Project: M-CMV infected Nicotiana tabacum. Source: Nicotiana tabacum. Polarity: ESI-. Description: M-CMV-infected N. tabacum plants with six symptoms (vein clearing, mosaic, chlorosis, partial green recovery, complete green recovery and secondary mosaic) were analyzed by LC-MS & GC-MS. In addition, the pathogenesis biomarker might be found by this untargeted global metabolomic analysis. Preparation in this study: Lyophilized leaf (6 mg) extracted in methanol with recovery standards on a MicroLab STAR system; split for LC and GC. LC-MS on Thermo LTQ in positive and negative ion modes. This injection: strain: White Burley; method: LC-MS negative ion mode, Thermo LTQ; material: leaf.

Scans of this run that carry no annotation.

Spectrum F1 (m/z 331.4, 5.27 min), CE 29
peak 313.4 100
peak 314.3 19
peak 331.4 25

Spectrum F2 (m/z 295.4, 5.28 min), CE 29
peak 124.9 14
peak 138.9 10
peak 141.0 9
peak 151.0 21
peak 155.0 55
peak 171.0 49
peak 185.1 18
peak 235.2 8
peak 237.2 9
peak 251.1 92
peak 252.2 20
peak 259.2 7
peak 277.2 100
peak 278.2 19

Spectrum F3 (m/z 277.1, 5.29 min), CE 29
peak 191.1 2
peak 192.1 2
peak 233.2 100
peak 234.2 15

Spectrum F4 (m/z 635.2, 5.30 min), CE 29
peak 449.3 2
peak 467.2 3
peak 491.2 3
peak 533.2 5
peak 551.1 100
peak 575.1 4
peak 593.2 10

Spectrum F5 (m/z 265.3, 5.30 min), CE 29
peak 96.7 100
peak 265.2 5

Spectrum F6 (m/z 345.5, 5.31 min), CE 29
peak 313.3 100
peak 314.3 23
peak 327.3 3
peak 331.3 29
peak 332.2 7

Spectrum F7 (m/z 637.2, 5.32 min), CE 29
peak 449.0 4
peak 491.2 3
peak 533.0 16
peak 534.1 5
peak 551.1 100
peak 552.1 77
peak 575.0 8
peak 576.1 5
peak 593.1 11
peak 594.1 9

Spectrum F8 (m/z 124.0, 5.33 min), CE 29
peak 61.8 17
peak 79.0 2
peak 79.8 13
peak 85.1 1
peak 90.8 35
peak 92.9 2
peak 105.0 1
peak 108.7 5
peak 109.9 1
peak 123.9 100

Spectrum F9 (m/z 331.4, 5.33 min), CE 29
peak 313.4 100
peak 314.3 20
peak 331.3 26

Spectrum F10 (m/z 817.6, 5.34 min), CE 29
peak 537.4 100
peak 538.4 26
peak 555.5 2
peak 559.3 9
peak 560.7 7
peak 561.4 43
peak 562.3 12

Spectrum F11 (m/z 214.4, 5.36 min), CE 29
peak 195.2 4
peak 214.1 100

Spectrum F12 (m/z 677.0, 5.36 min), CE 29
peak 509.2 8
peak 533.2 5
peak 551.2 3
peak 593.1 100
peak 617.1 4
peak 635.1 15

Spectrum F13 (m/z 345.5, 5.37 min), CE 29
peak 313.3 100
peak 314.3 24
peak 331.3 28
peak 332.3 7

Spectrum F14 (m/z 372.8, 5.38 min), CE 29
peak 204.1 2
peak 282.7 2
peak 311.1 49
peak 314.3 2
peak 323.4 3
peak 328.2 2
peak 329.5 6
peak 331.2 7
peak 341.3 100
peak 353.5 7
peak 354.6 12
peak 355.3 12
peak 356.9 5
peak 359.4 27

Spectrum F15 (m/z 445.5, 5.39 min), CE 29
peak 191.0 12
peak 295.3 6
peak 313.3 100
peak 314.3 22
peak 331.3 18
peak 332.3 5
peak 415.4 40
peak 416.4 13
peak 427.4 14
peak 428.3 5

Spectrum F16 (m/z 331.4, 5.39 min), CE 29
peak 313.2 100
peak 314.2 24
peak 331.2 23

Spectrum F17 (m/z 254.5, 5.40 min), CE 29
peak 99.0 1
peak 233.8 6
peak 234.5 30
peak 235.4 7
peak 254.3 100

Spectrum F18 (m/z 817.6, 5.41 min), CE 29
peak 537.4 100
peak 538.4 31
peak 539.5 4
peak 555.5 2
peak 559.4 29
peak 560.6 19
peak 561.4 50
peak 562.5 13
peak 815.5 7

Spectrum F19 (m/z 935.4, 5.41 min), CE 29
peak 277.3 22
peak 287.1 3
peak 301.0 2
peak 305.1 2
peak 361.2 2
peak 379.3 51
peak 397.3 30
peak 415.3 4
peak 565.5 3
peak 657.2 100
peak 675.3 33

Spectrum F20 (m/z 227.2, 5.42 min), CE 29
peak 181.1 1
peak 183.0 1
peak 208.3 2
peak 209.0 3
peak 227.1 100

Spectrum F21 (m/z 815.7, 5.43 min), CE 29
peak 537.3 83
peak 538.5 17
peak 555.4 4
peak 559.3 100
peak 560.4 26
peak 577.4 2

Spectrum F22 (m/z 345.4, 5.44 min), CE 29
peak 313.3 100
peak 314.3 23
peak 331.3 28
peak 332.4 8

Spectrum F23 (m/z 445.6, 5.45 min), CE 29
peak 191.0 12
peak 295.3 5
peak 313.3 100
peak 314.2 22
peak 331.2 20
peak 332.3 4
peak 415.3 41
peak 416.4 14
peak 427.4 14
peak 428.6 6

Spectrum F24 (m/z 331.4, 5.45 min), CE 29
peak 313.3 100
peak 314.3 23
peak 331.3 25

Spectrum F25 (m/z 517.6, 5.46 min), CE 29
peak 341.4 3
peak 385.4 66
peak 386.3 19
peak 427.5 100
peak 428.5 29
peak 487.4 4
peak 517.4 6

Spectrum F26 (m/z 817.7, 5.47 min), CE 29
peak 537.4 100
peak 538.4 42
peak 539.5 7
peak 555.4 2
peak 559.4 49
peak 560.4 42
peak 561.4 83
peak 562.4 19
peak 579.5 2
peak 815.7 6

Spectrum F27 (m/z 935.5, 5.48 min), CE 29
peak 277.2 25
peak 287.2 2
peak 305.1 2
peak 361.1 3
peak 379.1 49
peak 397.2 29
peak 415.2 3
peak 565.4 4
peak 657.2 100
peak 675.4 33

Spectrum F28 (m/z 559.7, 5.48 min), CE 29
peak 427.4 100
peak 428.4 33

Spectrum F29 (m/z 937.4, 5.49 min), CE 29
peak 277.2 17
peak 278.4 3
peak 287.2 2
peak 305.0 2
peak 379.2 45
peak 380.0 5
peak 397.1 22
peak 398.2 3
peak 415.3 3
peak 657.2 100
peak 658.3 24
peak 675.2 28
peak 676.4 7

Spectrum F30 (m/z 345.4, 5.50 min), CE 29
peak 313.3 100
peak 314.2 24
peak 331.4 29
peak 332.3 7

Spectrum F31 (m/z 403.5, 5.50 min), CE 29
peak 148.9 10
peak 313.3 80
peak 314.3 18
peak 331.3 15
peak 332.3 4
peak 385.4 3
peak 387.4 100
peak 388.3 27

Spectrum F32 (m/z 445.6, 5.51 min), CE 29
peak 191.0 11
peak 295.3 5
peak 313.3 100
peak 314.3 20
peak 331.4 18
peak 332.4 4
peak 415.4 36
peak 416.4 12
peak 427.4 14
peak 428.5 4

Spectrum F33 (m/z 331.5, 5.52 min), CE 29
peak 313.2 100
peak 314.3 23
peak 331.3 25

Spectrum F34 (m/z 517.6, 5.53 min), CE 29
peak 341.5 4
peak 385.3 68
peak 386.4 20
peak 427.4 100
peak 428.5 31
peak 487.5 3
peak 517.4 6

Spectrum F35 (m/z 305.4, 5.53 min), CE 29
peak 287.3 100

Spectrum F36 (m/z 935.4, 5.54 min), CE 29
peak 277.3 24
peak 287.1 2
peak 305.1 3
peak 379.2 51
peak 397.3 31
peak 415.1 4
peak 565.3 3
peak 657.1 100
peak 675.2 34

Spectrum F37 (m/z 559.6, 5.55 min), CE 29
peak 427.4 100
peak 428.4 30

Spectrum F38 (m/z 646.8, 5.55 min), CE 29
peak 263.3 10
peak 364.5 19
peak 365.4 32
peak 366.5 10
peak 390.4 56
peak 391.4 15
peak 406.5 11
peak 614.9 15
peak 616.0 15
peak 616.8 38
peak 617.8 17
peak 627.7 100
peak 628.7 54
peak 629.7 20

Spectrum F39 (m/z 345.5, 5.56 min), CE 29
peak 313.3 100
peak 314.2 23
peak 331.2 28
peak 332.3 7

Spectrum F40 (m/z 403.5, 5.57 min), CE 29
peak 148.9 12
peak 313.3 80
peak 314.3 17
peak 331.4 15
peak 332.4 4
peak 385.3 2
peak 387.3 100
peak 388.3 31

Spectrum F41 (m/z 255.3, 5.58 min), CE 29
peak 237.3 10
peak 238.2 1
peak 255.2 100

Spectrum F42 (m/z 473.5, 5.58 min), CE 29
peak 205.2 13
peak 206.1 3
peak 267.1 4
peak 268.1 1
peak 416.4 1
peak 443.3 2
peak 444.4 1
peak 457.3 11
peak 458.3 16
peak 459.3 3
peak 473.4 100

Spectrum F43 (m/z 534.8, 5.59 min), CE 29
peak 255.3 29
peak 275.1 10
peak 281.3 14
peak 297.2 10
peak 401.3 46
peak 402.3 23
peak 403.4 100
peak 443.4 41
peak 473.4 44
peak 503.3 14
peak 504.6 18
peak 505.5 14
peak 517.0 13
peak 517.7 18

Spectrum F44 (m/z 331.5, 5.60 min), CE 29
peak 313.4 100
peak 314.4 21
peak 331.3 25

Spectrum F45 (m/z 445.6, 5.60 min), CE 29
peak 191.0 11
peak 295.3 5
peak 313.3 100
peak 314.3 18
peak 331.3 17
peak 332.3 5
peak 415.4 38
peak 416.5 12
peak 427.4 12
peak 428.4 5

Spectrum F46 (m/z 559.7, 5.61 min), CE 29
peak 427.4 100
peak 428.4 32

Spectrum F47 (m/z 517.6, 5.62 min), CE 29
peak 341.4 4
peak 385.3 68
peak 386.4 20
peak 427.4 100
peak 428.5 38
peak 487.4 6
peak 488.5 3
peak 517.4 9

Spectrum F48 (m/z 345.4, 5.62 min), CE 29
peak 313.4 100
peak 314.3 20
peak 331.3 27
peak 332.4 7

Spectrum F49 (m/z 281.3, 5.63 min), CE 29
peak 140.9 3
peak 149.1 4
peak 235.3 3
peak 236.3 2
peak 244.9 3
peak 250.9 2
peak 260.3 2
peak 263.2 100
peak 264.1 18
peak 281.1 72

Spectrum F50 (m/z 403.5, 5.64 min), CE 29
peak 148.8 11
peak 313.2 76
peak 314.3 17
peak 331.2 15
peak 332.4 4
peak 385.4 2
peak 387.4 100
peak 388.4 31

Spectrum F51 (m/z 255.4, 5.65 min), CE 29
peak 124.9 1
peak 128.8 1
peak 197.2 1
peak 211.0 6
peak 212.2 2
peak 223.2 1
peak 224.9 1
peak 227.1 1
peak 234.3 1
peak 236.3 3
peak 237.2 15
peak 238.3 4
peak 239.3 1
peak 255.3 100

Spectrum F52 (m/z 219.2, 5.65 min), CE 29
peak 133.0 26
peak 133.9 11
peak 135.0 2
peak 147.0 8
peak 147.9 12
peak 149.0 2
peak 162.0 1
peak 189.1 2
peak 190.1 5
peak 191.2 1
peak 203.1 1
peak 204.1 1
peak 205.1 1
peak 219.1 100

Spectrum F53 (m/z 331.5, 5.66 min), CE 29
peak 313.3 100
peak 314.4 21
peak 331.3 23

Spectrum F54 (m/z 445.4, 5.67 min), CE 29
peak 191.0 12
peak 295.3 6
peak 313.3 100
peak 314.3 20
peak 331.3 19
peak 332.4 4
peak 415.4 38
peak 416.4 12
peak 427.4 14
peak 428.4 4

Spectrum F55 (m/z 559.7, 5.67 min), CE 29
peak 427.4 100
peak 428.4 30

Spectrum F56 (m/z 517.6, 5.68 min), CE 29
peak 341.4 4
peak 385.4 61
peak 386.5 18
peak 427.5 100
peak 428.4 30
peak 487.4 4
peak 488.5 2
peak 517.5 7

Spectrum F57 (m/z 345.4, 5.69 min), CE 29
peak 313.3 100
peak 314.3 21
peak 331.2 26
peak 332.3 7

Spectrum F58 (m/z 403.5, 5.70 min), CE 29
peak 148.8 10
peak 313.3 81
peak 314.4 16
peak 331.4 16
peak 332.5 3
peak 385.3 2
peak 387.4 100
peak 388.4 31

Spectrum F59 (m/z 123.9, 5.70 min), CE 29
peak 59.9 3
peak 61.7 37
peak 79.2 8
peak 79.8 22
peak 90.6 48
peak 104.8 7
peak 106.1 2
peak 108.9 2
peak 110.0 1
peak 123.8 100

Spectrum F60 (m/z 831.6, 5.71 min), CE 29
peak 241.1 2
peak 255.2 7
peak 277.3 2
peak 297.2 3
peak 390.6 2
peak 391.3 8
peak 553.4 17
peak 554.5 3
peak 571.5 4
peak 575.4 3
peak 699.8 100
peak 700.8 27
peak 741.9 94
peak 742.9 22

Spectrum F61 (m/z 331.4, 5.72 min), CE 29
peak 313.4 100
peak 314.4 22
peak 331.3 24

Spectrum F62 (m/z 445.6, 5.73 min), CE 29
peak 191.1 13
peak 295.3 5
peak 313.3 100
peak 314.3 22
peak 331.3 19
peak 332.3 5
peak 415.4 39
peak 416.4 12
peak 427.3 13
peak 428.4 5

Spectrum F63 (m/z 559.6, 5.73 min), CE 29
peak 427.4 100
peak 428.4 30

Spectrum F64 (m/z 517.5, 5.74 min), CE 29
peak 341.4 3
peak 385.3 71
peak 386.4 19
peak 427.4 100
peak 428.4 33
peak 487.4 5
peak 488.4 4
peak 517.5 6

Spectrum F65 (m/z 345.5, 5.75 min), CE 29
peak 313.3 100
peak 314.3 22
peak 331.2 26
peak 332.3 7

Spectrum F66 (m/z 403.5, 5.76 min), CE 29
peak 148.9 11
peak 313.3 82
peak 314.3 17
peak 331.3 16
peak 332.4 4
peak 385.3 2
peak 387.3 100
peak 388.3 32

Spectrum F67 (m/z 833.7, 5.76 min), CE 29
peak 241.0 9
peak 255.2 22
peak 279.2 9
peak 391.3 30
peak 553.4 51
peak 554.5 10
peak 571.5 10
peak 577.3 11
peak 699.8 100
peak 700.8 55
peak 701.8 23
peak 741.9 88
peak 742.8 54
peak 743.9 21

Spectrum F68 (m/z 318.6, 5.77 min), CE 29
peak 220.0 2
peak 249.3 5
peak 285.2 11
peak 297.8 27
peak 298.6 100
peak 299.6 43
peak 301.2 4
peak 303.1 5
peak 318.5 95

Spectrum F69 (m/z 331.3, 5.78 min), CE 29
peak 313.4 100
peak 314.3 20
peak 331.4 26

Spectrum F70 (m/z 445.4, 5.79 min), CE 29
peak 191.0 12
peak 295.3 5
peak 313.3 100
peak 314.3 21
peak 331.3 20
peak 332.3 6
peak 415.4 40
peak 416.4 14
peak 427.4 14
peak 428.4 6

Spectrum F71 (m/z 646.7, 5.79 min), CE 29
peak 263.2 18
peak 364.3 33
peak 365.4 48
peak 366.5 13
peak 390.3 79
peak 391.4 22
peak 406.5 18
peak 614.8 28
peak 615.9 24
peak 616.8 62
peak 617.8 25
peak 627.7 100
peak 628.7 55
peak 629.7 23

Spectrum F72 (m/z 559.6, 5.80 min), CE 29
peak 427.4 100
peak 428.4 30

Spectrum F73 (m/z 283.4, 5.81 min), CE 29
peak 220.9 2
peak 237.3 2
peak 239.1 10
peak 251.1 2
peak 264.6 10
peak 265.2 89
peak 266.3 12
peak 283.2 100

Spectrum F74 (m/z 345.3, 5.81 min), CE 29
peak 313.3 100
peak 314.2 23
peak 331.3 28
peak 332.2 8

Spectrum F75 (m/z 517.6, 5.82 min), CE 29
peak 341.4 3
peak 385.3 64
peak 386.5 18
peak 427.4 100
peak 428.5 33
peak 487.5 4
peak 488.6 2
peak 501.5 2
peak 517.5 7

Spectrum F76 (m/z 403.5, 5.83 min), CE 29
peak 148.9 12
peak 313.3 79
peak 314.4 17
peak 331.3 17
peak 332.4 4
peak 385.2 2
peak 387.3 100
peak 388.3 33

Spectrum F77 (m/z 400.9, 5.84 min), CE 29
peak 149.0 12
peak 267.1 20
peak 283.3 33
peak 293.1 12
peak 295.4 21
peak 309.3 28
peak 311.3 70
peak 357.1 17
peak 369.4 46
peak 370.2 26
peak 373.0 37
peak 383.4 100
peak 385.0 41
peak 401.0 50

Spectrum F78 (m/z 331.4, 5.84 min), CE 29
peak 313.4 100
peak 314.3 21
peak 331.3 25

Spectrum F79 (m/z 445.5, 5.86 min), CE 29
peak 191.0 12
peak 295.4 5
peak 313.3 100
peak 314.4 21
peak 331.4 20
peak 332.4 5
peak 415.4 39
peak 416.5 13
peak 427.5 15
peak 428.5 5

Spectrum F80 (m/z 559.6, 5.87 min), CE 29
peak 427.5 100
peak 428.5 32

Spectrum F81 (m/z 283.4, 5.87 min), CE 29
peak 167.1 2
peak 185.1 2
peak 208.9 2
peak 223.2 2
peak 239.1 6
peak 251.0 4
peak 265.2 100
peak 266.4 25
peak 283.3 100

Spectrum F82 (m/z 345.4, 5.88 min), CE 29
peak 313.3 100
peak 314.3 24
peak 331.3 29
peak 332.4 8

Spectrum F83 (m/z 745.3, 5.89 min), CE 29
peak 249.1 44
peak 277.2 100
peak 485.2 5
peak 513.2 9

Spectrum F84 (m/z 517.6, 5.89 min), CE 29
peak 385.4 65
peak 386.5 18
peak 427.4 100
peak 428.4 34
peak 487.4 5
peak 488.6 2
peak 517.3 7

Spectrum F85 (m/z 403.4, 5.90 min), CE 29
peak 148.9 10
peak 313.3 73
peak 314.3 15
peak 331.3 13
peak 332.4 4
peak 387.4 100
peak 388.4 24

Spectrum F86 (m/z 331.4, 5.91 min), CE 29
peak 313.2 100
peak 314.2 25
peak 331.2 24

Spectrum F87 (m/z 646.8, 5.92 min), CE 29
peak 263.3 20
peak 364.4 35
peak 365.4 61
peak 366.4 16
peak 390.5 95
peak 391.5 30
peak 406.5 21
peak 614.7 32
peak 615.7 33
peak 616.7 83
peak 617.8 36
peak 627.7 100
peak 628.6 54
peak 629.6 22

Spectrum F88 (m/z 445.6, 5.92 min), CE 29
peak 191.1 12
peak 295.3 6
peak 313.3 100
peak 314.4 20
peak 331.4 19
peak 332.3 5
peak 415.3 37
peak 416.4 12
peak 427.4 13
peak 428.4 4

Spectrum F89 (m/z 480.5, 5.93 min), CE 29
peak 408.5 11
peak 409.4 100
peak 410.5 20
peak 421.4 3
peak 423.5 8
peak 424.3 68
peak 425.3 20
peak 437.5 4

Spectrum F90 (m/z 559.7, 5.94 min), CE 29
peak 427.4 100
peak 428.4 31

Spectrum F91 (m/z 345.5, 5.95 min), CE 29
peak 313.4 100
peak 314.4 19
peak 331.4 26
peak 332.4 7
